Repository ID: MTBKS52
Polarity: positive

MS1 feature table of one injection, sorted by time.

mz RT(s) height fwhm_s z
634.628 1014 3.2e1 3 -
596.607 1014 2.8e1 5 -
577.540 1014 2.2e1 4 -
538.522 1014 2.0e1 4 -
392.300 1014 1.6e1 5 -
556.483 1014 1.1e1 5 -
170.098 1014 1.1e1 4 -
632.604 1014 2.7e1 4 -
618.606 1014 2.5e1 3 -
414.279 1014 2.1e1 5 -
158.962 1014 1.1e1 5 -
124.091 1014 1.1e1 6 -
552.551 1015 2.8e1 5 -
578.561 1015 3.9e1 4 -
580.579 1015 2.7e1 7 -
604.582 1015 2.7e1 7 -
616.582 1015 2.4e1 5 -
550.531 1015 2.4e1 5 -
568.589 1015 2.3e1 5 -
498.494 1015 1.4e1 6 -
594.603 1016 3.2e1 6 -
538.531 1016 3.1e1 4 -
562.533 1016 2.9e1 4 -
564.550 1016 2.6e1 3 -
560.512 1016 1.9e1 10 -
575.533 1016 1.9e1 10 -
542.568 1016 1.6e1 3 -
526.538 1016 1.6e1 4 -
733.709 1016 6.2e0 6 -
606.592 1016 3.4e1 5 -
273.172 1016 2.3e1 4 -
111.020 1016 1.6e1 3 -
105.956 1016 1.1e1 4 -
112.087 1017 1.2e1 3 -
613.546 1017 1.8e1 7 -
338.527 1017 1.5e1 6 -
666.696 1018 1.4e1 5 -
609.614 1018 1.4e1 7 -
249.174 1018 3.6e1 5 -
182.189 1018 2.2e1 3 -
240.237 1019 4.0e1 5 -
384.354 1019 3.9e1 3 -
191.146 1019 1.7e1 3 -
433.340 1019 1.1e1 5 -
171.154 1019 8.1e0 5 -
268.268 1019 4.9e1 5 -
254.248 1019 4.9e1 3 -
366.338 1019 2.5e1 3 -
377.333 1019 1.8e1 3 -
149.132 1019 8.1e0 5 -
340.786 1020 4.4e1 5 -
248.163 1020 2.7e1 4 -
563.535 1020 1.4e1 5 -
531.394 1020 2.0e1 3 -
583.495 1020 1.3e1 5 -
175.154 1021 4.1e1 4 -
103.959 1021 1.7e1 2 -
595.597 1022 2.1e1 5 -
572.522 1022 1.8e1 4 -
619.611 1022 1.6e1 5 -
568.582 1022 2.6e1 5 -
620.635 1022 2.6e1 3 -
510.502 1022 1.6e1 5 -
146.987 1023 3.2e1 5 -
215.129 1023 1.7e1 5 -
537.516 1023 1.4e1 3 -
112.087 1023 1.2e1 4 -
136.027 1023 9.1e0 4 -
576.546 1023 3.6e1 6 -
574.534 1023 2.2e1 3 -
702.700 1023 1.7e1 4 -
112.014 1023 7.1e0 5 -
566.571 1024 3.9e1 4 -
674.668 1024 2.7e1 2 -
554.556 1024 2.7e1 3 -
647.631 1024 2.3e1 6 -
666.687 1024 1.9e1 5 -
692.687 1024 2.8e1 4 -
688.671 1024 2.5e1 6 1
617.563 1024 2.3e1 4 -
623.632 1024 2.2e1 3 -
518.456 1024 1.6e1 3 -
663.659 1024 1.6e1 3 -
707.491 1024 1.4e1 5 -
143.963 1024 7.1e0 4 -
656.608 1025 1.9e1 9 -
653.689 1025 1.4e1 5 -
555.582 1025 1.2e1 6 -
701.655 1025 1.0e1 7 -
576.560 1025 3.7e1 2 -
568.574 1025 3.2e1 5 -
522.498 1025 2.3e1 4 -
639.662 1025 1.7e1 3 -
111.021 1025 1.7e1 9 -
582.594 1026 3.9e1 8 -
553.554 1026 2.7e1 4 -
648.662 1026 2.4e1 4 -
102.092 1026 1.6e1 6 -
561.506 1026 2.7e1 5 -
158.968 1026 2.2e1 6 -
512.530 1026 1.5e1 5 -
705.722 1026 8.4e0 4 -
550.532 1027 3.7e1 7 -
265.965 1027 1.9e1 6 -
112.020 1027 8.1e0 4 -
636.644 1027 4.4e1 20 -
580.584 1027 4.2e1 5 -
562.546 1027 2.2e1 4 -
603.553 1027 2.1e1 3 -
537.526 1027 1.8e1 8 -
393.294 1027 1.7e1 3 -
626.663 1027 1.2e1 4 -
484.495 1027 1.1e1 7 -
622.628 1028 5.0e1 10 -
539.537 1028 2.8e1 8 -
621.619 1028 2.6e1 6 -
526.532 1028 2.4e1 4 -
571.494 1028 1.7e1 12 -
617.575 1028 1.6e1 4 -
593.578 1028 3.2e1 6 -
692.702 1028 2.7e1 4 -
532.495 1028 1.8e1 3 -
608.614 1029 4.3e1 4 -
568.585 1029 4.2e1 10 -
596.601 1029 3.3e1 2 -
602.567 1029 3.0e1 6 -
690.689 1029 2.9e1 11 -
658.636 1029 2.7e1 4 1
635.634 1029 2.2e1 8 -
684.639 1029 1.4e1 4 -
507.457 1029 1.4e1 3 -
744.755 1029 1.2e1 4 -
124.089 1029 1.2e1 3 -
664.669 1029 3.3e1 3 -
103.958 1029 2.5e1 14 -
583.593 1029 2.3e1 8 -
559.497 1029 1.5e1 3 -
552.549 1030 4.1e1 9 -
441.309 1030 3.9e1 16 -
524.525 1030 2.8e1 9 -
591.564 1030 2.6e1 3 -
688.662 1030 2.6e1 3 -
698.232 1030 2.3e1 4 -
391.282 1030 2.0e1 2 -
699.229 1030 1.8e1 7 -
658.524 1030 9.1e0 5 -
604.577 1030 4.6e1 7 -
550.545 1030 3.0e1 5 -
554.562 1030 3.0e1 7 -
419.320 1030 2.8e1 5 -
684.220 1030 2.5e1 5 -
520.482 1030 2.0e1 7 -
492.467 1030 1.5e1 6 -
525.519 1030 1.4e1 6 -
684.210 1031 3.3e1 8 -
698.214 1031 2.5e1 3 -
551.530 1031 2.1e1 6 -
573.509 1031 2.1e1 5 -
406.326 1031 2.0e1 4 -
597.617 1031 1.9e1 5 -
655.584 1031 1.1e1 4 -
634.625 1032 4.0e1 10 -
355.286 1032 2.3e1 5 -
649.638 1032 2.2e1 4 -
769.637 1032 1.4e1 7 -
273.169 1032 4.7e1 8 -
580.583 1032 4.4e1 5 -
584.628 1032 1.8e1 4 -
422.379 1032 1.1e1 3 -
632.613 1033 4.3e1 10 -
638.648 1033 3.8e1 5 -
538.544 1033 3.3e1 11 -
618.599 1033 3.1e1 4 -
579.569 1033 2.8e1 8 -
567.573 1033 2.3e1 5 -
685.212 1033 1.8e1 10 -
670.644 1033 1.5e1 3 -
561.517 1033 2.5e1 5 -
111.019 1033 2.1e1 8 -
548.522 1034 3.9e1 14 -
588.550 1034 3.0e1 8 -
678.672 1034 2.8e1 5 -
112.091 1034 1.3e1 6 -
701.680 1034 1.1e1 5 -
399.313 1034 3.9e1 5 -
564.555 1034 3.8e1 4 -
581.587 1034 3.1e1 11 -
621.618 1034 2.1e1 3 -
586.530 1034 2.0e1 9 -
510.506 1034 1.9e1 8 -
570.621 1034 1.6e1 4 -
711.649 1034 1.0e1 5 -
542.458 1034 8.2e0 3 -
146.983 1035 4.0e1 27 -
562.543 1035 3.3e1 8 -
607.601 1035 2.3e1 5 -
718.718 1035 1.5e1 8 -
440.416 1035 6.3e0 6 -
594.596 1035 5.1e1 19 -
546.509 1035 1.9e1 3 -
